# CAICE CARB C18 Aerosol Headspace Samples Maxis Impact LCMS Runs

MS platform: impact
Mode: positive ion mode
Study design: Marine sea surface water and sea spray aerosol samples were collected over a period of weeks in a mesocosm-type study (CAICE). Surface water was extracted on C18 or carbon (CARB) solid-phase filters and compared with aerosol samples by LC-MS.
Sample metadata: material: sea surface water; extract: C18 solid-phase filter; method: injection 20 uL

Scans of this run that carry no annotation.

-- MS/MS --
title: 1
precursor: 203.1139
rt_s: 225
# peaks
120.045; 4 | 147.056; 41 | 148.063; 100 | 149.066; 8 | 161.071; 28 | 162.076; 6 | 174.080; 6

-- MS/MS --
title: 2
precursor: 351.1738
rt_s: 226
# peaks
181.074; 9 | 184.092; 10 | 202.044; 10 | 210.101; 11 | 221.081; 11 | 235.100; 30 | 236.105; 100 | 237.113; 43 |
238.093; 11 | 249.110; 15 | 274.121; 10 | 277.071; 10 | 286.141; 11 | 287.154; 11 | 290.151; 11 | 303.158; 30 |
336.161; 19 | 337.150; 18

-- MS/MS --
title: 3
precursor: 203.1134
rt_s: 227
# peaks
108.038; 6 | 119.058; 8 | 135.057; 6 | 147.056; 40 | 148.063; 100 | 149.067; 12 | 150.072; 4 | 161.071; 27 |
173.072; 8 | 174.080; 5 | 175.082; 4 | 187.087; 5 | 188.094; 7

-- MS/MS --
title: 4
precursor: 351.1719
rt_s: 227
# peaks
134.078; 26 | 185.081; 17 | 189.101; 13 | 191.069; 12 | 199.141; 13 | 220.082; 15 | 235.097; 33 | 235.843; 13 |
236.104; 100 | 237.108; 21 | 247.109; 14 | 264.132; 14 | 274.146; 16 | 280.305; 14 | 304.181; 12 | 318.255; 13 |
335.099; 14 | 345.059; 15

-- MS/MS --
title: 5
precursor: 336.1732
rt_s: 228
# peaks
146.076; 7 | 160.087; 20 | 173.204; 6 | 186.114; 6 | 200.119; 28 | 201.127; 10 | 202.135; 12 | 235.110; 6 |
239.097; 7 | 240.100; 9 | 262.109; 7 | 263.118; 11 | 274.113; 6 | 275.117; 7 | 291.162; 9 | 308.186; 9 |
318.172; 100 | 319.174; 26

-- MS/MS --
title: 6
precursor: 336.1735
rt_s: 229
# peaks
200.118; 32 | 201.126; 24 | 202.137; 20 | 211.097; 20 | 215.130; 29 | 239.091; 24 | 249.117; 15 | 263.118; 18 |
275.117; 18 | 291.163; 16 | 293.174; 18 | 303.164; 19 | 304.165; 30 | 308.197; 15 | 318.173; 100 | 319.186; 16 |
320.185; 21 | 334.237; 16

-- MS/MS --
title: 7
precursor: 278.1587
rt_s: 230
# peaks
128.953; 28 | 131.058; 31 | 146.082; 25 | 152.025; 30 | 157.076; 29 | 185.113; 28 | 195.094; 36 | 208.090; 25 |
209.111; 26 | 214.038; 27 | 216.124; 27 | 221.091; 28 | 222.104; 54 | 223.110; 98 | 234.083; 97 | 235.097; 100 |
236.110; 36 | 249.129; 28

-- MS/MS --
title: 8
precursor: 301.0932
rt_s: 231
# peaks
131.062; 6 | 132.068; 9 | 145.075; 12 | 159.091; 4 | 257.202; 20 | 258.207; 6 | 283.180; 8 | 285.197; 100 |
286.200; 18

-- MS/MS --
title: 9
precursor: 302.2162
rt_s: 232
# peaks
132.068; 12 | 145.077; 8 | 257.202; 27 | 285.198; 100 | 286.200; 19

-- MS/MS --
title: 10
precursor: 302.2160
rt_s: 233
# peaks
131.060; 5 | 132.068; 9 | 145.076; 7 | 257.203; 25 | 258.203; 6 | 285.198; 100 | 286.200; 19

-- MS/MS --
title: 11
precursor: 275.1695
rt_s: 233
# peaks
131.061; 9 | 132.068; 29 | 133.073; 4 | 145.077; 15 | 215.156; 44 | 216.158; 6 | 243.151; 100 | 244.154; 18

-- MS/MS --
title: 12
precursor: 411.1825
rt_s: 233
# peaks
94.063; 34 | 104.047; 37 | 131.065; 55 | 147.086; 34 | 158.075; 34 | 173.100; 33 | 215.140; 38 | 236.106; 45 |
279.118; 34 | 331.766; 30 | 351.128; 31 | 356.132; 51 | 384.194; 40 | 393.181; 100 | 394.169; 97 | 394.208; 81 |
394.992; 31 | 395.168; 69

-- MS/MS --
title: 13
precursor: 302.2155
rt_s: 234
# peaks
132.069; 6 | 133.075; 6 | 145.074; 15 | 158.088; 4 | 171.088; 5 | 255.185; 6 | 257.202; 45 | 258.204; 6 |
283.177; 6 | 285.198; 100 | 286.201; 22 | 300.199; 4

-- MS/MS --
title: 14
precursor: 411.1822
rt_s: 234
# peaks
110.057; 65 | 116.061; 59 | 129.052; 59 | 131.055; 73 | 171.114; 62 | 211.099; 91 | 223.105; 59 | 237.126; 59 |
248.113; 68 | 270.743; 62 | 279.121; 70 | 329.820; 59 | 334.921; 68 | 339.130; 65 | 368.169; 59 | 393.192; 87 |
394.182; 96 | 409.246; 100

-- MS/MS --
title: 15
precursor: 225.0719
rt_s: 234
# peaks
73.993; 8 | 102.032; 9 | 118.062; 10 | 139.916; 13 | 153.044; 62 | 154.052; 13 | 155.830; 10 | 179.057; 9 |
179.944; 9 | 180.056; 54 | 181.171; 8 | 182.079; 8 | 183.077; 12 | 198.066; 100 | 199.068; 16 | 200.074; 11 |
209.098; 9 | 221.092; 10

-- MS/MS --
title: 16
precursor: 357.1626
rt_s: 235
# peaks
195.079; 4 | 209.095; 21 | 210.100; 7 | 221.085; 10 | 222.086; 12 | 233.095; 4 | 234.103; 10 | 235.099; 53 |
236.105; 100 | 237.112; 35 | 238.115; 6 | 251.129; 13 | 341.227; 5 | 342.149; 8

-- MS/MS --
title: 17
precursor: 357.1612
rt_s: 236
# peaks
107.048; 9 | 195.079; 5 | 209.100; 14 | 209.133; 5 | 213.774; 5 | 221.082; 15 | 234.139; 5 | 235.098; 48 |
236.014; 6 | 236.106; 100 | 236.194; 5 | 237.111; 31 | 238.115; 7 | 250.119; 12 | 254.842; 5 | 311.077; 5 |
314.041; 5 | 347.149; 6

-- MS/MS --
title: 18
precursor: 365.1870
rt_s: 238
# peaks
173.138; 8 | 221.085; 8 | 235.065; 8 | 235.098; 16 | 236.109; 100 | 237.113; 16 | 248.107; 10 | 264.141; 16 |
265.142; 9 | 275.122; 8 | 279.079; 8 | 293.092; 15 | 306.179; 8 | 322.140; 14 | 334.182; 7 | 348.187; 8 |
349.197; 8 | 350.179; 12

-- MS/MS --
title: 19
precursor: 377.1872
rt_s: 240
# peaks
132.070; 14 | 158.007; 14 | 171.093; 20 | 201.110; 13 | 209.100; 16 | 223.140; 17 | 235.097; 25 | 236.107; 100 |
239.116; 16 | 246.100; 14 | 249.109; 15 | 251.132; 14 | 263.126; 14 | 356.132; 15 | 362.170; 21 | 371.232; 14 |
374.127; 16 | 375.176; 14

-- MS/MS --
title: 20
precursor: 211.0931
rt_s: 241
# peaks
79.940; 45 | 114.954; 42 | 128.049; 33 | 135.078; 34 | 140.046; 39 | 141.043; 39 | 142.056; 37 | 143.072; 34 |
160.928; 51 | 167.061; 47 | 168.063; 34 | 171.082; 39 | 183.090; 34 | 184.087; 50 | 185.089; 33 | 195.089; 100 |
196.080; 32 | 199.155; 46

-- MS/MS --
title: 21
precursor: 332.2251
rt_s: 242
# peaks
83.049; 9 | 134.072; 9 | 145.078; 28 | 146.090; 9 | 149.062; 15 | 158.086; 14 | 159.095; 15 | 180.155; 11 |
199.121; 10 | 200.164; 14 | 269.205; 14 | 270.204; 10 | 297.199; 100 | 297.259; 11 | 298.201; 18 | 314.225; 70 |
315.220; 16 | 316.212; 10

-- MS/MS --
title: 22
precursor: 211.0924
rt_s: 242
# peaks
77.085; 28 | 100.945; 29 | 105.037; 19 | 140.051; 21 | 143.060; 19 | 157.078; 22 | 157.817; 17 | 168.063; 33 |
170.067; 19 | 182.098; 16 | 183.074; 20 | 184.091; 100 | 185.099; 27 | 193.076; 23 | 194.075; 42 | 195.081; 44 |
195.880; 24 | 196.069; 22

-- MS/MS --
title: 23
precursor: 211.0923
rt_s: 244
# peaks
48.019; 56 | 97.006; 47 | 108.081; 62 | 154.074; 43 | 156.076; 42 | 157.073; 41 | 158.079; 40 | 168.068; 53 |
169.086; 49 | 171.079; 83 | 182.077; 47 | 183.093; 42 | 184.087; 100 | 185.095; 88 | 186.070; 42 | 194.078; 91 |
195.076; 47 | 209.075; 40

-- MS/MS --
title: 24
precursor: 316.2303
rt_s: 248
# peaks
132.068; 6 | 145.077; 7 | 271.217; 27 | 299.214; 100 | 300.216; 22

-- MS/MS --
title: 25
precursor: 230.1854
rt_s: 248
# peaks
114.948; 19 | 132.063; 22 | 133.072; 23 | 145.075; 24 | 161.021; 26 | 182.230; 18 | 185.122; 22 | 186.126; 39 |
191.975; 20 | 200.146; 100 | 200.192; 32 | 201.065; 19 | 201.151; 46 | 202.158; 26 | 209.806; 19 | 212.123; 18 |
226.998; 19 | 228.171; 21

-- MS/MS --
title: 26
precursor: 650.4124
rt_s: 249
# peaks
133.083; 17 | 198.984; 8 | 226.959; 10 | 235.150; 9 | 279.191; 8 | 323.202; 11 | 327.988; 10 | 349.120; 11 |
353.215; 8 | 420.953; 10 | 454.830; 10 | 531.533; 10 | 540.015; 15 | 541.024; 11 | 548.091; 8 | 557.353; 9 |
622.024; 100 | 623.035; 21

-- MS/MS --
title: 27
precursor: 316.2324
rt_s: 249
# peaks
132.068; 10 | 145.077; 7 | 271.219; 25 | 272.221; 4 | 299.214; 100 | 300.216; 18

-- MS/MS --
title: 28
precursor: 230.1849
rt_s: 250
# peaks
105.067; 56 | 119.059; 48 | 133.075; 51 | 151.115; 57 | 173.107; 80 | 185.112; 44 | 186.130; 100 | 191.975; 46 |
197.112; 56 | 199.045; 51 | 199.065; 45 | 200.143; 48 | 200.181; 66 | 201.148; 74 | 202.149; 51 | 209.092; 52 |
215.078; 55 | 224.119; 49

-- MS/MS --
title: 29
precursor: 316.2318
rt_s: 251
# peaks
132.069; 10 | 145.076; 7 | 271.218; 28 | 272.221; 8 | 299.214; 100 | 300.216; 21

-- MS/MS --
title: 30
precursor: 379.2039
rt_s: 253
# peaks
152.926; 11 | 168.920; 9 | 171.093; 16 | 201.071; 9 | 211.108; 12 | 213.207; 9 | 221.072; 10 | 234.100; 9 |
236.105; 100 | 237.108; 24 | 249.112; 12 | 260.926; 14 | 318.166; 11 | 361.199; 9 | 362.010; 10 | 364.194; 24 |
373.727; 9 | 377.288; 13

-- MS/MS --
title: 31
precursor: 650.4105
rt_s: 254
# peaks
103.076; 11 | 133.086; 14 | 147.102; 34 | 177.109; 10 | 191.128; 9 | 211.090; 10 | 228.983; 10 | 251.142; 10 |
331.853; 10 | 342.931; 9 | 387.969; 10 | 393.980; 9 | 476.008; 9 | 536.924; 12 | 622.027; 100 | 623.013; 11 |
623.049; 15 | 623.098; 10

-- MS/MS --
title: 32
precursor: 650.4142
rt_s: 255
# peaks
103.076; 17 | 104.085; 12 | 131.118; 11 | 133.087; 10 | 135.009; 9 | 146.013; 9 | 147.095; 9 | 218.842; 9 |
233.075; 10 | 245.168; 10 | 287.944; 14 | 478.012; 9 | 496.024; 9 | 539.987; 11 | 540.019; 19 | 622.030; 100 |
623.028; 24 | 640.708; 9

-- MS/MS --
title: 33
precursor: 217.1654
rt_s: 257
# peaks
131.061; 15 | 132.069; 100 | 133.074; 12 | 145.076; 39 | 146.082; 8

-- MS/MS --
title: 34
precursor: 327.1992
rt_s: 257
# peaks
95.043; 16 | 131.060; 28 | 132.068; 100 | 133.070; 20 | 145.080; 25 | 145.097; 14 | 149.097; 15 | 170.081; 15 |
171.099; 21 | 189.098; 15 | 199.082; 14 | 199.126; 43 | 255.189; 16 | 267.191; 20 | 281.208; 15 | 309.195; 33 |
313.220; 20 | 325.232; 16

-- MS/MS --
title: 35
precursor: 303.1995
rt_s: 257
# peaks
131.057; 8 | 132.066; 13 | 145.076; 8 | 257.202; 30 | 258.203; 5 | 285.197; 100 | 286.201; 21

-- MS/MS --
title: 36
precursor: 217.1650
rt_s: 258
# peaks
81.868; 6 | 105.051; 5 | 107.037; 4 | 119.060; 7 | 131.060; 14 | 132.068; 100 | 133.071; 12 | 145.076; 56 |
146.081; 17 | 161.107; 6

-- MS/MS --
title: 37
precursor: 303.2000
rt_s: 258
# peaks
131.060; 5 | 132.068; 20 | 133.073; 7 | 145.077; 13 | 159.094; 7 | 173.103; 7 | 236.974; 4 | 257.202; 24 |
258.207; 8 | 285.196; 100 | 286.201; 22

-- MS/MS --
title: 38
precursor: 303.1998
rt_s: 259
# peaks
119.062; 9 | 131.058; 13 | 132.068; 16 | 145.075; 26 | 146.085; 10 | 153.991; 10 | 171.116; 9 | 172.096; 9 |
172.926; 9 | 187.080; 9 | 215.164; 10 | 230.182; 9 | 236.107; 9 | 257.200; 58 | 258.208; 13 | 285.196; 100 |
286.203; 16 | 287.202; 11

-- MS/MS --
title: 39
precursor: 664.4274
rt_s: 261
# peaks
102.066; 17 | 103.084; 18 | 133.086; 27 | 177.115; 31 | 191.120; 13 | 221.137; 14 | 233.069; 14 | 263.008; 14 |
263.993; 13 | 275.743; 15 | 287.128; 13 | 337.225; 15 | 435.232; 13 | 522.808; 14 | 544.753; 16 | 602.815; 14 |
622.030; 100 | 647.567; 14

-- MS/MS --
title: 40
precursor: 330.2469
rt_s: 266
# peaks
96.089; 5 | 112.925; 6 | 119.054; 4 | 133.075; 4 | 146.082; 5 | 147.866; 5 | 148.084; 10 | 149.060; 23 |
152.912; 4 | 174.039; 5 | 185.129; 5 | 284.287; 5 | 285.139; 5 | 285.233; 25 | 286.241; 16 | 313.228; 100 |
314.231; 31 | 315.234; 8

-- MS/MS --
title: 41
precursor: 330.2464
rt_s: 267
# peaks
105.039; 16 | 119.058; 13 | 132.067; 21 | 145.078; 25 | 149.060; 27 | 161.981; 14 | 175.038; 18 | 227.159; 15 |
237.142; 13 | 256.884; 13 | 269.210; 15 | 286.247; 16 | 301.099; 14 | 311.136; 14 | 313.227; 100 | 314.237; 39 |
315.214; 22 | 323.680; 14

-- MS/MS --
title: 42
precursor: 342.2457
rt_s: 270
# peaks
128.880; 12 | 131.059; 10 | 132.069; 26 | 133.073; 11 | 145.073; 17 | 157.081; 12 | 159.086; 18 | 173.107; 10 |
187.118; 12 | 201.144; 12 | 213.135; 11 | 241.174; 11 | 272.211; 11 | 297.233; 13 | 298.231; 12 | 325.226; 100 |
326.228; 47 | 327.196; 11

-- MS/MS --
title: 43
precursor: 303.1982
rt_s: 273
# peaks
131.065; 6 | 132.069; 19 | 133.068; 7 | 134.070; 7 | 145.074; 9 | 160.093; 7 | 171.085; 11 | 173.103; 10 |
229.172; 6 | 243.155; 13 | 243.186; 35 | 244.192; 13 | 261.164; 7 | 271.181; 100 | 272.188; 19 | 285.192; 9 |
285.226; 12 | 286.229; 7

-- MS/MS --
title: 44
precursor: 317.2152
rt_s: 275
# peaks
119.061; 5 | 131.060; 5 | 132.070; 20 | 145.078; 18 | 257.198; 4 | 271.219; 38 | 272.218; 7 | 299.213; 100 |
300.213; 17

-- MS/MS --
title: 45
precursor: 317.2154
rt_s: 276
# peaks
119.062; 4 | 131.061; 6 | 132.071; 11 | 133.077; 6 | 145.075; 18 | 173.120; 4 | 186.116; 4 | 201.147; 5 |
215.916; 4 | 271.220; 22 | 272.225; 7 | 294.971; 5 | 299.214; 100 | 300.217; 25 | 301.219; 8

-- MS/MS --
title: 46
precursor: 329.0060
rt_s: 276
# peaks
61.035; 21 | 146.082; 21 | 147.054; 22 | 149.068; 28 | 157.108; 23 | 160.064; 21 | 174.074; 27 | 174.112; 25 |
180.121; 25 | 184.997; 28 | 202.114; 62 | 203.109; 23 | 223.132; 31 | 266.935; 21 | 272.954; 87 | 273.958; 100 |
311.206; 21 | 327.119; 28

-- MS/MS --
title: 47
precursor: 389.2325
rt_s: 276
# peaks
129.066; 8 | 131.063; 21 | 132.070; 19 | 152.074; 7 | 173.125; 7 | 187.128; 7 | 229.811; 8 | 243.188; 100 |
244.189; 16 | 251.205; 8 | 261.199; 41 | 262.200; 11 | 285.257; 9 | 342.235; 9 | 343.244; 10 | 371.228; 44 |
371.306; 7 | 373.193; 8

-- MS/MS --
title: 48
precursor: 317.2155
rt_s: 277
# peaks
131.066; 12 | 132.067; 13 | 145.076; 23 | 145.118; 12 | 157.086; 12 | 159.090; 12 | 162.209; 14 | 173.104; 20 |
191.967; 13 | 201.988; 12 | 271.100; 11 | 271.220; 25 | 287.195; 12 | 287.226; 13 | 299.214; 100 | 300.123; 12 |
300.213; 11 | 301.223; 21

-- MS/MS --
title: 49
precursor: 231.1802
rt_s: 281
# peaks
131.060; 12 | 132.068; 100 | 133.073; 10 | 145.076; 37 | 146.082; 10 | 159.091; 5

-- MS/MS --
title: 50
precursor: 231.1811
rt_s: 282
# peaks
119.060; 6 | 131.060; 10 | 132.068; 100 | 133.072; 11 | 145.076; 47 | 146.083; 15 | 159.090; 4

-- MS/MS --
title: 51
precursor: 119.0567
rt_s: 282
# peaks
92.045; 8 | 93.055; 8 | 119.060; 100

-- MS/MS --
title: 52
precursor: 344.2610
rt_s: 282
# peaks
99.047; 6 | 132.067; 6 | 133.070; 8 | 141.085; 6 | 145.068; 6 | 159.093; 5 | 171.101; 6 | 173.076; 6 |
186.118; 6 | 226.136; 7 | 226.917; 5 | 247.099; 7 | 285.230; 6 | 299.248; 19 | 314.107; 5 | 327.243; 100 |
327.664; 6 | 328.247; 17

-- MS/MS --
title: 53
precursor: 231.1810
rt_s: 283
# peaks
119.059; 10 | 131.060; 17 | 132.068; 100 | 133.072; 13 | 145.076; 60 | 146.082; 10 | 147.088; 4 | 159.091; 9 |
229.171; 4

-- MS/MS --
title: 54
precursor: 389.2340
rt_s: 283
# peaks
62.930; 9 | 95.016; 10 | 123.040; 9 | 131.057; 9 | 132.071; 8 | 173.107; 34 | 201.102; 100 | 201.912; 8 |
202.103; 10 | 219.114; 15 | 222.962; 15 | 224.104; 8 | 290.168; 11 | 370.305; 10 | 371.237; 11 | 372.244; 17 |
374.049; 9 | 374.284; 12

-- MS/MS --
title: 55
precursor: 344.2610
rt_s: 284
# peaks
132.069; 11 | 160.096; 10 | 201.149; 8 | 202.925; 9 | 216.957; 9 | 243.186; 9 | 251.101; 9 | 256.983; 11 |
299.252; 22 | 303.173; 11 | 313.075; 10 | 314.230; 8 | 327.106; 9 | 327.167; 8 | 327.247; 100 | 327.315; 9 |
328.244; 20 | 329.258; 20

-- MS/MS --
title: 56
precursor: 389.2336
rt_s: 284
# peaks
123.113; 13 | 137.931; 11 | 145.078; 14 | 147.108; 16 | 173.107; 54 | 174.114; 12 | 201.102; 100 | 201.147; 16 |
202.105; 17 | 216.899; 14 | 219.117; 23 | 242.919; 12 | 255.166; 11 | 262.866; 13 | 314.097; 11 | 369.132; 12 |
371.234; 39 | 372.284; 11

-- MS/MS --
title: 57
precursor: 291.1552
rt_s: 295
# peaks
103.061; 15 | 132.065; 16 | 137.141; 15 | 143.169; 16 | 215.186; 20 | 219.178; 16 | 221.078; 19 | 222.102; 14 |
225.213; 15 | 235.097; 24 | 236.093; 13 | 247.097; 14 | 248.106; 100 | 248.169; 13 | 263.137; 16 | 271.191; 15 |
274.133; 21 | 275.141; 45

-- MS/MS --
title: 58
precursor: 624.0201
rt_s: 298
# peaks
475.994; 4 | 540.005; 12 | 558.012; 5 | 622.029; 100

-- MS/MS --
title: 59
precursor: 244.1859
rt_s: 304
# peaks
107.088; 12 | 114.094; 9 | 119.082; 8 | 131.062; 17 | 132.068; 100 | 133.067; 17 | 144.928; 8 | 145.076; 63 |
146.082; 18 | 148.113; 8 | 157.071; 8 | 159.091; 9 | 163.150; 16 | 173.115; 8 | 180.173; 14 | 181.184; 7 |
184.103; 7 | 226.188; 12

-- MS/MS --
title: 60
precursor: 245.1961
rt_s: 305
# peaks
119.060; 13 | 131.060; 11 | 132.068; 100 | 133.073; 14 | 145.076; 54 | 146.082; 11 | 159.091; 10 | 187.126; 6 |
188.131; 4 | 201.143; 6

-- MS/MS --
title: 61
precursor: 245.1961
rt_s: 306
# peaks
119.060; 16 | 131.062; 9 | 132.067; 100 | 132.129; 4 | 133.072; 13 | 145.076; 73 | 146.084; 13 | 159.094; 9

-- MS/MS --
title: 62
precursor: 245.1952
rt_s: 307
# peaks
46.952; 8 | 107.083; 8 | 119.061; 16 | 130.966; 8 | 131.059; 10 | 132.069; 100 | 133.073; 13 | 137.098; 8 |
142.953; 10 | 145.075; 54 | 146.078; 13 | 159.091; 23 | 161.043; 8 | 161.101; 8 | 187.121; 8 | 197.804; 8 |
203.095; 9 | 226.189; 8

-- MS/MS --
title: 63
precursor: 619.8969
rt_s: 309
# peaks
269.944; 10 | 331.950; 11 | 349.964; 15 | 351.962; 13 | 353.955; 10 | 393.966; 21 | 394.970; 9 | 395.955; 9 |
395.977; 9 | 413.980; 8 | 415.972; 17 | 455.994; 15 | 457.972; 11 | 475.993; 21 | 477.987; 24 | 540.008; 100 |
541.013; 13 | 558.017; 43

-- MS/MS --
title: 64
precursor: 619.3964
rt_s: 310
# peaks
125.990; 13 | 133.093; 12 | 247.938; 13 | 287.950; 13 | 289.943; 16 | 391.989; 14 | 393.969; 27 | 413.971; 22 |
415.963; 19 | 455.983; 24 | 457.983; 15 | 476.001; 16 | 476.995; 11 | 477.989; 41 | 479.004; 12 | 540.006; 100 |
540.996; 11 | 558.019; 43

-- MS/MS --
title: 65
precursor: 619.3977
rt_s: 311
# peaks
206.969; 10 | 247.933; 11 | 248.004; 13 | 287.950; 11 | 336.946; 16 | 351.959; 13 | 353.961; 17 | 393.972; 34 |
413.976; 18 | 414.990; 12 | 415.977; 24 | 455.993; 33 | 475.989; 13 | 477.991; 42 | 496.011; 13 | 540.009; 100 |
541.012; 20 | 558.013; 50

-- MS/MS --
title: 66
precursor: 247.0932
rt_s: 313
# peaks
95.094; 57 | 118.157; 31 | 119.054; 54 | 120.043; 58 | 129.040; 44 | 132.073; 85 | 145.079; 100 | 185.939; 65 |
221.081; 56 | 227.157; 46 | 229.160; 35 | 230.073; 48 | 245.209; 96

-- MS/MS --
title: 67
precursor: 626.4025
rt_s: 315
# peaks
102.068; 15 | 110.096; 15 | 133.088; 12 | 153.099; 12 | 167.968; 12 | 206.150; 18 | 269.932; 12 | 394.980; 12 |
405.879; 13 | 415.988; 15 | 478.933; 13 | 540.007; 13 | 541.002; 27 | 575.855; 13 | 611.261; 13 | 622.011; 14 |
623.035; 100 | 624.033; 42

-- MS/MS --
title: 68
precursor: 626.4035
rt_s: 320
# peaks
117.094; 15 | 138.837; 18 | 141.097; 17 | 228.126; 16 | 245.934; 18 | 297.075; 14 | 323.202; 18 | 354.876; 16 |
354.951; 16 | 394.973; 15 | 396.036; 17 | 397.985; 17 | 540.022; 18 | 552.944; 15 | 559.036; 15 | 622.027; 17 |
623.034; 100 | 624.041; 38

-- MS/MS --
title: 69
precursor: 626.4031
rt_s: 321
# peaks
147.014; 12 | 147.107; 30 | 164.925; 13 | 184.122; 12 | 288.957; 13 | 293.014; 12 | 394.028; 15 | 414.999; 14 |
439.011; 14 | 519.013; 12 | 541.007; 16 | 542.016; 16 | 560.015; 14 | 562.104; 12 | 583.746; 16 | 623.030; 100 |
623.152; 14 | 624.040; 49

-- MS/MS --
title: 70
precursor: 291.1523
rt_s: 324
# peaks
119.060; 26 | 131.960; 26 | 185.110; 22 | 204.065; 26 | 220.091; 21 | 235.102; 32 | 246.104; 35 | 247.095; 81 |
247.196; 24 | 248.105; 100 | 249.101; 35 | 257.203; 24 | 259.213; 24 | 272.096; 37 | 274.094; 22 | 274.132; 23 |
276.175; 24 | 289.120; 44

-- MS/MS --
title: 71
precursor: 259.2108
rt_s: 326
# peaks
98.979; 37 | 119.067; 21 | 132.067; 93 | 133.076; 27 | 145.075; 100 | 146.081; 22 | 154.069; 20 | 159.092; 27 |
161.116; 26 | 167.092; 20 | 187.777; 21 | 193.134; 23 | 195.220; 22 | 199.840; 21 | 207.028; 46 | 209.029; 24 |
248.900; 24 | 252.141; 34

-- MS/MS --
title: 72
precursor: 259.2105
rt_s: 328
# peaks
95.086; 18 | 98.973; 41 | 107.087; 18 | 121.006; 19 | 131.059; 59 | 132.070; 100 | 133.064; 21 | 133.082; 25 |
145.075; 55 | 146.082; 25 | 160.098; 20 | 171.119; 30 | 171.892; 18 | 172.981; 18 | 209.018; 21 | 215.116; 24 |
215.153; 19 | 243.158; 18

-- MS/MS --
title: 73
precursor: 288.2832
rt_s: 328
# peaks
122.978; 53 | 137.094; 56 | 139.118; 69 | 149.134; 57 | 187.104; 60 | 236.020; 59 | 239.117; 44 | 243.188; 44 |
245.090; 44 | 245.180; 48 | 246.094; 50 | 247.095; 100 | 248.108; 96 | 257.203; 48 | 262.122; 52 | 271.181; 53 |
272.184; 71 | 274.143; 63

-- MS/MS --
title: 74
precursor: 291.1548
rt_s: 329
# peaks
98.976; 29 | 106.925; 26 | 119.065; 26 | 123.053; 23 | 210.097; 25 | 211.101; 28 | 233.108; 24 | 234.089; 25 |
235.092; 27 | 245.090; 27 | 247.102; 32 | 248.106; 100 | 249.107; 40 | 257.114; 24 | 261.115; 23 | 274.137; 39 |
274.179; 26 | 289.142; 64
